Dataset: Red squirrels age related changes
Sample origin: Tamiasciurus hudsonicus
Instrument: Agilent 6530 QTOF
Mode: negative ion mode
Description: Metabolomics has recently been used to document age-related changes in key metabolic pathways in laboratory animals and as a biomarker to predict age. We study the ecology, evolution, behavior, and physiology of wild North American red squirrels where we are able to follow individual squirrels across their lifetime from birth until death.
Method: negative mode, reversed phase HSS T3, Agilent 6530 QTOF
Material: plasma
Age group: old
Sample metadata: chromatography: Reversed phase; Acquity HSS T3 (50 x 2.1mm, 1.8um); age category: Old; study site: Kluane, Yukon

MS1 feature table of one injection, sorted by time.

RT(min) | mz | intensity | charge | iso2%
17.12 | 358.160 | 1.8e3 | - | -
17.13 | 493.244 | 8.2e3 | - | -
17.13 | 339.218 | 4.4e3 | 1 | -
17.14 | 500.231 | 4.0e3 | 1 | -
17.15 | 221.946 | 2.7e3 | - | -
17.16 | 345.206 | 2.0e3 | 1 | -
17.17 | 507.226 | 8.8e3 | 1 | -
17.18 | 625.357 | 1.7e3 | 1 | -
17.19 | 371.171 | 1.9e3 | - | -
17.21 | 427.181 | 5.4e3 | - | -
17.21 | 329.235 | 1.9e3 | 1 | -
17.22 | 491.229 | 2.5e3 | 1 | -
17.22 | 274.185 | 2.2e3 | - | -
17.22 | 360.174 | 1.8e3 | - | -
17.22 | 391.175 | 1.8e3 | - | -
17.23 | 323.184 | 1.1e4 | 1 | 5
17.24 | 426.067 | 3.4e3 | 1 | 70
17.24 | 331.187 | 2.5e3 | - | -
17.26 | 227.130 | 4.1e3 | - | -
17.26 | 503.194 | 1.7e3 | 1 | -
17.28 | 511.261 | 5.7e3 | - | -
17.28 | 671.292 | 1.9e3 | 1 | -
17.29 | 319.176 | 8.3e3 | 1 | -
17.30 | 512.268 | 7.2e3 | - | -
17.30 | 415.232 | 3.4e3 | 1 | -
17.30 | 571.257 | 3.1e3 | - | -
17.30 | 335.222 | 1.9e3 | - | -
17.31 | 651.338 | 3.7e3 | 1 | -
17.32 | 513.271 | 1.1e4 | - | -
17.32 | 477.250 | 7.4e3 | 1 | 16
17.34 | 213.148 | 2.6e3 | 1 | -
17.34 | 585.275 | 1.8e3 | - | -
17.34 | 271.835 | 1.6e3 | - | -
17.35 | 255.079 | 1.8e3 | - | -
17.36 | 441.211 | 1.8e3 | - | -
17.37 | 285.172 | 2.4e3 | - | -
17.37 | 510.270 | 2.1e3 | - | -
17.37 | 267.160 | 2.7e3 | 1 | -
17.38 | 347.186 | 9.5e3 | 1 | -
17.40 | 495.259 | 8.2e3 | - | -
